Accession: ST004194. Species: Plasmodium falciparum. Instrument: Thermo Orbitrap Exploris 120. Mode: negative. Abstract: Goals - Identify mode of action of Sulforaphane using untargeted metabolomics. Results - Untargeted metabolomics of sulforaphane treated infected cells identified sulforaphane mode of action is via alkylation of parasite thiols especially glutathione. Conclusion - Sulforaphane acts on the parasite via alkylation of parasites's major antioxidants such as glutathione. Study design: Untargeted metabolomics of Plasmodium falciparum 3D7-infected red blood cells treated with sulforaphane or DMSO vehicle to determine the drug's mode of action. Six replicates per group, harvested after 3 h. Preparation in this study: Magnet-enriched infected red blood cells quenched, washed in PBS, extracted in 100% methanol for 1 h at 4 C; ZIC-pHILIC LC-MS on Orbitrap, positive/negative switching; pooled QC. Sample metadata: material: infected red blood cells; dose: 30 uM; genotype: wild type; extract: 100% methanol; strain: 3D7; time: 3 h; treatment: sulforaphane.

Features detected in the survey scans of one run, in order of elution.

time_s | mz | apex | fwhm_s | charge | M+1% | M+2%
674 | 143.071 | 1.2e5 | 7 | - | - | -
674 | 878.275 | 1.0e5 | 5 | - | - | -
674 | 842.298 | 9.9e4 | 6 | - | - | -
674 | 199.073 | 7.8e4 | 5 | - | - | -
674 | 753.204 | 5.9e4 | 6 | - | - | -
674 | 326.109 | 3.9e5 | 14 | - | - | -
674 | 121.041 | 2.1e5 | 146 | - | - | -
674 | 184.061 | 1.4e5 | 13 | - | - | -
674 | 365.089 | 9.9e4 | 11 | - | - | -
675 | 659.231 | 3.2e5 | 7 | 1 | 24 | -
675 | 487.287 | 2.5e5 | 17 | - | - | -
675 | 321.130 | 1.7e5 | 16 | - | - | -
675 | 217.022 | 1.1e5 | 14 | - | - | -
675 | 195.045 | 9.4e4 | 7 | - | - | -
675 | 201.040 | 6.0e4 | 21 | - | - | -
676 | 147.043 | 1.7e5 | 11 | - | - | -
676 | 197.055 | 1.6e5 | 16 | - | - | -
676 | 370.235 | 1.2e5 | 28 | - | - | -
676 | 492.312 | 1.1e5 | 13 | - | - | -
676 | 476.165 | 9.5e4 | 6 | - | - | -
676 | 387.240 | 8.5e4 | 12 | - | - | -
676 | 599.386 | 6.1e4 | 8 | - | - | -
677 | 146.049 | 3.6e5 | 9 | - | - | -
677 | 146.050 | 3.0e5 | 13 | - | - | -
677 | 236.105 | 2.8e5 | 25 | - | - | -
677 | 273.038 | 2.2e5 | 11 | - | - | -
677 | 824.551 | 1.9e5 | 10 | 1 | 42 | -
677 | 387.070 | 1.6e5 | 10 | - | - | -
677 | 616.198 | 1.6e5 | 11 | - | - | -
677 | 609.088 | 1.6e5 | 10 | - | - | -
677 | 328.169 | 1.5e5 | 16 | - | - | -
677 | 215.023 | 1.4e5 | 10 | - | - | -
677 | 146.052 | 1.3e5 | 7 | - | - | -
677 | 293.099 | 1.0e5 | 9 | - | - | -
677 | 487.275 | 1.0e5 | 6 | - | - | -
677 | 215.043 | 9.6e4 | 6 | - | - | -
677 | 274.141 | 8.9e4 | 15 | - | - | -
677 | 681.214 | 6.6e4 | 6 | - | - | -
678 | 246.058 | 4.6e5 | 31 | - | - | -
678 | 146.042 | 3.7e5 | 9 | - | - | -
678 | 215.026 | 3.2e5 | 14 | - | - | -
678 | 205.072 | 2.1e5 | 21 | - | - | -
678 | 215.041 | 1.9e5 | 23 | - | - | -
678 | 96.967 | 1.2e5 | 18 | - | - | -
678 | 315.069 | 1.2e5 | 9 | - | - | -
678 | 283.030 | 1.1e5 | 25 | - | - | -
678 | 195.045 | 8.7e4 | 16 | - | - | -
678 | 245.043 | 8.6e4 | 15 | - | - | -
678 | 558.065 | 7.9e4 | 15 | - | - | -
678 | 817.220 | 7.2e4 | 5 | - | - | -
678 | 612.124 | 7.1e4 | 5 | - | - | -
678 | 299.025 | 6.8e4 | 7 | - | - | -
678 | 229.072 | 6.3e4 | 18 | - | - | -
679 | 315.081 | 5.1e5 | 9 | 1 | 17 | -
679 | 417.163 | 4.4e5 | 11 | 1 | 19 | -
679 | 422.215 | 4.0e5 | 26 | - | - | -
679 | 173.045 | 4.0e5 | 31 | - | - | -
679 | 300.120 | 2.3e5 | 12 | - | - | -
679 | 278.188 | 2.1e5 | 27 | - | - | -
679 | 242.151 | 1.6e5 | 16 | - | - | -
679 | 319.007 | 1.6e5 | 24 | - | - | -
679 | 165.837 | 1.4e5 | 24 | - | - | -
679 | 323.059 | 1.2e5 | 25 | - | - | -
679 | 229.108 | 1.2e5 | 25 | - | - | -
679 | 498.147 | 1.2e5 | 7 | - | - | -
679 | 329.124 | 1.2e5 | 24 | - | - | -
679 | 337.063 | 1.0e5 | 8 | - | - | -
679 | 215.044 | 8.9e4 | 7 | - | - | -
679 | 612.406 | 8.6e4 | 33 | - | - | -
679 | 203.092 | 8.1e4 | 20 | - | - | -
679 | 297.022 | 7.9e4 | 9 | - | - | -
679 | 219.051 | 7.9e4 | 12 | - | - | -
679 | 220.147 | 6.8e4 | 26 | - | - | -
679 | 523.108 | 6.2e4 | 7 | - | - | -
679 | 248.046 | 5.8e4 | 9 | - | - | -
680 | 423.208 | 6.0e5 | 25 | 1 | 23 | -
680 | 185.057 | 4.2e5 | 13 | - | - | -
680 | 650.139 | 3.9e5 | 21 | - | - | -
680 | 193.065 | 3.3e5 | 12 | - | - | -
680 | 203.067 | 3.1e5 | 13 | - | - | -
680 | 79.387 | 2.6e5 | 21 | - | - | -
680 | 487.100 | 2.4e5 | 15 | - | - | -
680 | 239.140 | 2.0e5 | 51 | - | - | -
680 | 433.132 | 2.0e5 | 11 | - | - | -
680 | 417.180 | 1.6e5 | 17 | - | - | -
680 | 501.126 | 1.4e5 | 6 | - | - | -
680 | 84.009 | 1.3e5 | 78 | - | - | -
680 | 424.238 | 1.2e5 | 7 | - | - | -
680 | 308.099 | 1.1e5 | 12 | - | - | -
680 | 489.279 | 1.1e5 | 18 | - | - | -
680 | 357.134 | 1.0e5 | 10 | - | - | -
680 | 130.957 | 8.3e4 | 18 | - | - | -
680 | 634.154 | 8.1e4 | 6 | - | - | -
680 | 223.109 | 6.5e4 | 21 | - | - | -
680 | 272.054 | 5.9e4 | 8 | - | - | -
681 | 597.387 | 6.2e5 | 26 | - | - | -
681 | 265.083 | 4.7e5 | 10 | 1 | 17 | -
681 | 305.216 | 3.9e5 | 28 | - | - | -
681 | 174.041 | 3.2e5 | 10 | - | - | -
681 | 191.056 | 2.9e5 | 30 | - | - | -
681 | 273.073 | 2.3e5 | 14 | - | - | -
681 | 146.051 | 1.9e5 | 12 | - | - | -
681 | 146.039 | 1.1e5 | 12 | - | - | -
681 | 103.040 | 9.5e4 | 58 | - | - | -
681 | 327.181 | 9.4e4 | 30 | - | - | -
681 | 246.978 | 9.1e4 | 13 | - | - | -
681 | 361.007 | 9.0e4 | 13 | - | - | -
681 | 331.046 | 8.2e4 | 8 | - | - | -
681 | 215.056 | 7.9e4 | 13 | - | - | -
681 | 664.153 | 7.7e4 | 5 | - | - | -
681 | 203.992 | 7.7e4 | 12 | - | - | -
681 | 79.609 | 7.5e4 | 20 | - | - | -
681 | 172.958 | 7.0e4 | 9 | - | - | -
681 | 473.239 | 7.0e4 | 24 | - | - | -
681 | 188.068 | 6.3e4 | 13 | - | - | -
682 | 211.001 | 6.8e5 | 13 | - | - | -
682 | 435.227 | 5.2e5 | 24 | 1 | 23 | 38
682 | 204.004 | 4.9e5 | 13 | - | - | -
682 | 354.072 | 2.3e5 | 11 | - | - | -
682 | 215.027 | 2.3e5 | 16 | - | - | -
682 | 206.001 | 2.1e5 | 12 | - | - | -
682 | 351.069 | 2.1e5 | 13 | - | - | -
682 | 157.051 | 2.0e5 | 34 | - | - | -
682 | 647.380 | 1.8e5 | 24 | - | - | -
682 | 103.999 | 1.6e5 | 91 | - | - | -
682 | 652.136 | 1.3e5 | 14 | - | - | -
682 | 186.041 | 1.1e5 | 12 | - | - | -
682 | 661.396 | 9.4e4 | 18 | - | - | -
682 | 623.343 | 8.8e4 | 8 | - | - | -
682 | 319.241 | 8.6e4 | 18 | - | - | -
682 | 323.054 | 8.3e4 | 21 | - | - | -
682 | 375.081 | 7.7e4 | 5 | - | - | -
682 | 286.104 | 7.2e4 | 5 | - | - | -
682 | 276.057 | 6.6e4 | 22 | - | - | -
683 | 277.051 | 2.8e5 | 24 | - | - | -
683 | 340.041 | 2.5e5 | 7 | - | - | -
683 | 358.036 | 1.9e5 | 12 | - | - | -
683 | 201.077 | 1.1e5 | 26 | - | - | -
683 | 286.912 | 1.0e5 | 12 | - | - | -
683 | 386.131 | 9.9e4 | 14 | - | - | -
683 | 440.082 | 9.8e4 | 9 | - | - | -
683 | 713.515 | 9.6e4 | 26 | - | - | -
683 | 452.135 | 9.0e4 | 6 | - | - | -
683 | 149.045 | 8.7e4 | 18 | - | - | -
683 | 940.645 | 8.2e4 | 20 | - | - | -
683 | 481.136 | 8.1e4 | 8 | - | - | -
683 | 277.217 | 7.2e4 | 6 | - | - | -
683 | 212.093 | 6.3e4 | 24 | - | - | -
684 | 248.023 | 5.8e5 | 15 | - | - | -
684 | 470.084 | 1.5e5 | 10 | - | - | -
684 | 306.219 | 1.0e5 | 12 | - | - | -
684 | 506.047 | 9.0e4 | 6 | - | - | -
684 | 232.925 | 8.7e4 | 8 | - | - | -
685 | 343.020 | 5.3e5 | 7 | - | - | -
685 | 154.062 | 3.8e5 | 25 | - | - | -
685 | 79.498 | 2.2e5 | 22 | - | - | -
685 | 334.034 | 2.2e5 | 12 | - | - | -
685 | 290.044 | 2.1e5 | 14 | - | - | -
685 | 212.962 | 1.9e5 | 9 | - | - | -
685 | 458.092 | 1.4e5 | 9 | - | - | -
685 | 239.077 | 1.3e5 | 19 | - | - | -
685 | 129.039 | 1.1e5 | 16 | - | - | -
685 | 468.128 | 9.9e4 | 13 | - | - | -
685 | 969.705 | 8.9e4 | 24 | - | - | -
685 | 118.023 | 8.6e4 | 5 | - | - | -
685 | 174.829 | 8.4e4 | 7 | - | - | -
685 | 158.082 | 7.8e4 | 35 | - | - | -
685 | 209.934 | 7.6e4 | 6 | - | - | -
685 | 181.018 | 6.7e4 | 4 | - | - | -
685 | 220.971 | 5.8e5 | 18 | - | - | -
685 | 208.935 | 5.4e5 | 14 | - | - | -
685 | 137.892 | 5.0e5 | 4 | - | - | -
685 | 158.847 | 4.8e5 | 4 | - | - | -
685 | 196.811 | 4.4e5 | 4 | - | - | -
685 | 248.984 | 4.3e5 | 10 | - | - | -
685 | 179.842 | 3.1e5 | 5 | - | - | -
685 | 215.040 | 3.0e5 | 26 | - | - | -
685 | 166.833 | 2.7e5 | 13 | - | - | -
685 | 611.403 | 2.3e5 | 26 | - | - | -
685 | 99.926 | 2.1e5 | 11 | - | - | -
685 | 219.034 | 2.0e5 | 20 | - | - | -
685 | 203.056 | 1.7e5 | 27 | - | - | -
685 | 478.090 | 1.4e5 | 11 | - | - | -
685 | 651.143 | 1.4e5 | 25 | - | - | -
685 | 649.377 | 1.2e5 | 7 | - | - | -
685 | 313.081 | 1.2e5 | 11 | - | - | -
685 | 127.051 | 1.2e5 | 14 | - | - | -
685 | 379.083 | 1.0e5 | 12 | - | - | -
685 | 317.076 | 1.0e5 | 5 | - | - | -
685 | 201.113 | 1.0e5 | 25 | - | - | -
685 | 332.153 | 9.8e4 | 9 | - | - | -
685 | 517.100 | 9.0e4 | 10 | - | - | -
685 | 112.999 | 8.6e4 | 19 | - | - | -
685 | 863.566 | 8.5e4 | 17 | - | - | -
685 | 202.961 | 8.4e4 | 17 | - | - | -
685 | 427.273 | 8.0e4 | 12 | - | - | -
685 | 557.248 | 7.8e4 | 6 | - | - | -
685 | 99.970 | 7.0e4 | 22 | - | - | -
685 | 233.067 | 6.6e4 | 25 | - | - | -
685 | 197.118 | 6.2e4 | 9 | - | - | -
685 | 152.872 | 6.2e4 | 5 | - | - | -
686 | 275.054 | 6.3e5 | 24 | - | - | -
686 | 178.051 | 3.8e5 | 25 | - | - | -
686 | 325.125 | 3.0e5 | 9 | - | - | -
686 | 210.932 | 2.2e5 | 15 | - | - | -
686 | 171.066 | 2.0e5 | 23 | - | - | -
686 | 187.061 | 2.0e5 | 21 | - | - | -
686 | 228.965 | 1.9e5 | 6 | - | - | -
686 | 288.084 | 1.5e5 | 10 | - | - | -
686 | 196.065 | 1.5e5 | 28 | - | - | -
686 | 238.128 | 1.3e5 | 29 | - | - | -
686 | 181.039 | 1.3e5 | 8 | - | - | -
686 | 139.007 | 1.2e5 | 20 | - | - | -
686 | 175.061 | 1.1e5 | 33 | - | - | -
686 | 303.049 | 8.8e4 | 13 | - | - | -
686 | 213.077 | 8.6e4 | 30 | - | - | -
686 | 789.140 | 7.9e4 | 6 | - | - | -
687 | 187.098 | 4.7e5 | 32 | - | - | -
687 | 304.044 | 4.0e5 | 8 | - | - | -
687 | 495.042 | 3.0e5 | 7 | - | - | -
687 | 377.085 | 2.8e5 | 13 | - | - | -
687 | 92.928 | 2.5e5 | 23 | - | - | -
687 | 244.102 | 2.3e5 | 13 | - | - | -
687 | 222.968 | 2.3e5 | 22 | - | - | -
687 | 221.082 | 1.4e5 | 42 | - | - | -
687 | 162.982 | 1.0e5 | 19 | - | - | -
687 | 718.480 | 9.4e4 | 24 | - | - | -
687 | 185.046 | 8.7e4 | 22 | - | - | -
687 | 415.112 | 8.4e4 | 8 | - | - | -
687 | 245.103 | 7.9e4 | 26 | - | - | -
687 | 96.972 | 7.9e4 | 12 | - | - | -
687 | 941.641 | 6.8e4 | 16 | - | - | -
688 | 173.082 | 2.8e5 | 24 | - | - | -
688 | 145.051 | 2.7e5 | 29 | - | - | -
688 | 143.035 | 2.4e5 | 37 | - | - | -
688 | 129.056 | 1.8e5 | 56 | - | - | -
688 | 939.642 | 1.4e5 | 17 | - | - | -
688 | 174.829 | 1.2e5 | 7 | - | - | -
688 | 272.063 | 1.2e5 | 18 | - | - | -
688 | 301.065 | 9.9e4 | 4 | - | - | -
688 | 309.171 | 9.3e4 | 25 | - | - | -
688 | 321.004 | 7.6e4 | 18 | - | - | -
688 | 133.051 | 6.1e4 | 7 | - | - | -
689 | 75.009 | 4.3e5 | 40 | - | - | -
689 | 131.035 | 2.8e5 | 29 | - | - | -
689 | 116.035 | 2.3e5 | 21 | - | - | -
689 | 248.054 | 2.0e5 | 29 | - | - | -
689 | 203.020 | 1.9e5 | 13 | - | - | -
689 | 628.056 | 1.6e5 | 14 | - | - | -
689 | 198.077 | 1.2e5 | 30 | - | - | -
689 | 307.166 | 9.6e4 | 31 | - | - | -
689 | 199.134 | 8.3e4 | 62 | - | - | -
689 | 474.147 | 7.6e4 | 11 | - | - | -
689 | 315.096 | 7.3e4 | 10 | - | - | -
689 | 229.072 | 7.1e4 | 15 | - | - | -
689 | 270.215 | 7.0e4 | 35 | - | - | -
689 | 485.279 | 7.0e4 | 12 | - | - | -
689 | 373.044 | 5.8e4 | 20 | - | - | -
690 | 119.035 | 3.9e5 | 27 | - | - | -
690 | 179.056 | 3.7e5 | 34 | - | - | -
690 | 142.051 | 2.1e5 | 26 | - | - | -
690 | 94.925 | 1.9e5 | 20 | - | - | -
690 | 88.004 | 1.7e5 | 25 | - | - | -
690 | 307.061 | 9.4e4 | 7 | - | - | -
690 | 82.954 | 9.2e4 | 19 | - | - | -
690 | 325.056 | 8.0e4 | 8 | - | - | -
690 | 362.970 | 7.6e4 | 19 | - | - | -
690 | 215.129 | 6.9e4 | 10 | - | - | -
690 | 132.024 | 6.8e4 | 9 | - | - | -
691 | 161.045 | 3.8e5 | 45 | - | - | -
691 | 487.287 | 2.1e5 | 14 | - | - | -
691 | 105.019 | 2.0e5 | 23 | - | - | -
691 | 221.155 | 1.6e5 | 31 | - | - | -
691 | 326.026 | 1.4e5 | 7 | - | - | -
691 | 99.009 | 1.2e5 | 21 | - | - | -
691 | 478.048 | 1.2e5 | 8 | - | - | -
691 | 133.027 | 1.1e5 | 10 | - | - | -
691 | 300.081 | 9.1e4 | 6 | - | - | -
691 | 299.259 | 8.5e4 | 32 | - | - | -
691 | 188.072 | 8.5e4 | 30 | - | - | -
691 | 279.180 | 8.1e4 | 25 | - | - | -
691 | 311.223 | 7.9e4 | 35 | - | - | -
691 | 156.067 | 6.7e4 | 23 | - | - | -
691 | 111.000 | 6.7e4 | 6 | - | - | -
691 | 226.108 | 6.1e4 | 9 | - | - | -
691 | 647.065 | 6.1e4 | 6 | - | - | -
692 | 312.094 | 1.7e5 | 12 | - | - | -
692 | 170.082 | 1.7e5 | 44 | - | - | -
692 | 380.014 | 1.6e5 | 16 | - | - | -
692 | 304.061 | 1.5e5 | 21 | - | - | -
692 | 382.011 | 1.2e5 | 22 | - | - | -
692 | 217.083 | 1.1e5 | 22 | - | - | -
692 | 199.098 | 9.7e4 | 48 | - | - | -
692 | 389.270 | 8.3e4 | 34 | - | - | -
692 | 183.103 | 7.7e4 | 33 | - | - | -
692 | 233.043 | 6.9e4 | 8 | - | - | -
693 | 87.009 | 5.9e5 | 41 | - | - | -
693 | 810.535 | 4.0e5 | 12 | 1 | 59 | -
693 | 115.004 | 3.6e5 | 15 | - | - | -
693 | 457.248 | 1.9e5 | 12 | 1 | 36 | -
693 | 114.020 | 1.8e5 | 21 | - | - | -
693 | 598.391 | 1.7e5 | 24 | - | - | -
693 | 401.006 | 1.6e5 | 13 | - | - | -
693 | 85.029 | 9.9e4 | 36 | - | - | -
693 | 118.023 | 9.4e4 | 10 | - | - | -
693 | 610.115 | 9.0e4 | 7 | - | - | -
694 | 287.050 | 6.8e5 | 12 | - | - | -
694 | 189.989 | 4.2e5 | 13 | - | - | -
694 | 238.108 | 3.5e5 | 36 | - | - | -
694 | 487.329 | 2.9e5 | 23 | - | - | -
694 | 177.040 | 2.6e5 | 27 | - | - | -
694 | 471.263 | 1.8e5 | 8 | - | - | -
694 | 274.105 | 1.7e5 | 15 | - | - | -
694 | 380.987 | 1.4e5 | 13 | - | - | -
694 | 456.066 | 1.3e5 | 9 | - | - | -
694 | 197.093 | 1.3e5 | 26 | - | - | -
694 | 215.092 | 9.9e4 | 30 | - | - | -
694 | 189.976 | 9.4e4 | 11 | - | - | -
694 | 166.023 | 9.0e4 | 52 | - | - | -
694 | 390.071 | 9.0e4 | 10 | - | - | -
694 | 518.272 | 8.7e4 | 12 | - | - | -
694 | 372.115 | 8.5e4 | 10 | - | - | -
694 | 305.249 | 8.0e4 | 9 | - | - | -
694 | 382.984 | 7.7e4 | 7 | - | - | -
694 | 213.150 | 6.3e4 | 30 | - | - | -
694 | 234.062 | 6.1e4 | 7 | - | - | -
694 | 197.118 | 6.1e4 | 32 | - | - | -
694 | 419.116 | 3.0e5 | 14 | - | - | -
694 | 191.986 | 1.5e5 | 11 | - | - | -
694 | 299.202 | 1.3e5 | 45 | - | - | -
694 | 189.077 | 9.7e4 | 29 | - | - | -
694 | 110.025 | 7.0e4 | 56 | - | - | -
695 | 191.020 | 4.5e5 | 35 | - | - | -
695 | 339.015 | 3.6e5 | 9 | - | - | -
695 | 168.836 | 2.7e5 | 19 | - | - | -
695 | 189.040 | 2.7e5 | 28 | - | - | -
695 | 153.868 | 2.2e5 | 8 | - | - | -
695 | 295.228 | 1.9e5 | 64 | - | - | -
695 | 477.075 | 1.5e5 | 10 | - | - | -
695 | 955.689 | 1.4e5 | 22 | - | - | -
695 | 265.148 | 1.3e5 | 6 | - | - | -
695 | 373.225 | 1.1e5 | 7 | - | - | -
695 | 149.009 | 9.9e4 | 15 | - | - | -
695 | 585.074 | 9.1e4 | 7 | - | - | -
695 | 209.013 | 8.7e4 | 7 | - | - | -
695 | 126.056 | 8.2e4 | 22 | - | - | -
695 | 345.008 | 7.4e4 | 8 | - | - | -
695 | 207.051 | 7.4e4 | 21 | - | - | -
695 | 267.233 | 7.3e4 | 33 | - | - | -
695 | 484.188 | 7.2e4 | 14 | - | - | -
695 | 99.045 | 6.5e4 | 5 | - | - | -
695 | 331.014 | 5.9e4 | 10 | - | - | -
695 | 357.104 | 5.8e4 | 11 | - | - | -
696 | 170.833 | 4.2e5 | 17 | - | - | -
696 | 214.036 | 3.6e5 | 9 | - | - | -
696 | 170.997 | 2.6e5 | 25 | - | - | -
696 | 172.830 | 2.4e5 | 20 | - | - | -
696 | 337.000 | 2.1e5 | 9 | - | - | -
696 | 132.034 | 1.8e5 | 6 | - | - | -
696 | 159.066 | 1.7e5 | 31 | - | - | -
696 | 144.067 | 1.4e5 | 34 | - | - | -
696 | 102.020 | 1.3e5 | 6 | - | - | -
696 | 247.039 | 1.2e5 | 10 | - | - | -
696 | 318.997 | 1.2e5 | 10 | - | - | -
696 | 255.072 | 1.1e5 | 15 | - | - | -
696 | 414.042 | 1.1e5 | 8 | - | - | -
696 | 227.093 | 1.0e5 | 33 | - | - | -
696 | 298.247 | 1.0e5 | 54 | - | - | -
696 | 548.124 | 9.6e4 | 8 | - | - | -
696 | 343.118 | 9.3e4 | 15 | - | - | -
696 | 138.890 | 9.0e4 | 8 | - | - | -
696 | 122.025 | 8.7e4 | 45 | - | - | -
696 | 309.032 | 7.8e4 | 10 | - | - | -
696 | 376.969 | 7.2e4 | 20 | - | - | -
696 | 172.061 | 5.9e4 | 13 | - | - | -
697 | 171.832 | 5.5e5 | 7 | - | - | -
697 | 71.014 | 2.4e5 | 21 | - | - | -
697 | 113.024 | 2.4e5 | 21 | - | - | -
697 | 159.030 | 1.5e5 | 10 | - | - | -
697 | 280.236 | 1.2e5 | 30 | - | - | -
697 | 535.290 | 9.5e4 | 13 | - | - | -
697 | 758.555 | 8.9e4 | 12 | - | - | -
697 | 480.078 | 8.1e4 | 9 | - | - | -
697 | 201.040 | 7.1e4 | 10 | - | - | -
697 | 199.061 | 5.9e4 | 12 | - | - | -
698 | 196.811 | 6.3e5 | 6 | - | - | -
698 | 257.819 | 6.0e5 | 7 | - | - | -
698 | 132.900 | 5.3e5 | 6 | - | - | -
698 | 255.822 | 5.1e5 | 8 | - | - | -
698 | 179.842 | 5.1e5 | 5 | - | - | -
698 | 177.845 | 4.2e5 | 8 | - | - | -
698 | 137.892 | 4.0e5 | 9 | - | - | -
698 | 483.185 | 3.7e5 | 11 | - | - | -
698 | 730.524 | 2.7e5 | 9 | 1 | 34 | -
698 | 301.217 | 2.2e5 | 32 | - | - | -
698 | 259.816 | 2.0e5 | 8 | - | - | -
698 | 278.981 | 1.8e5 | 8 | - | - | -
698 | 185.082 | 1.7e5 | 31 | - | - | -
698 | 155.866 | 1.7e5 | 9 | - | - | -
698 | 588.234 | 1.7e5 | 5 | - | - | -
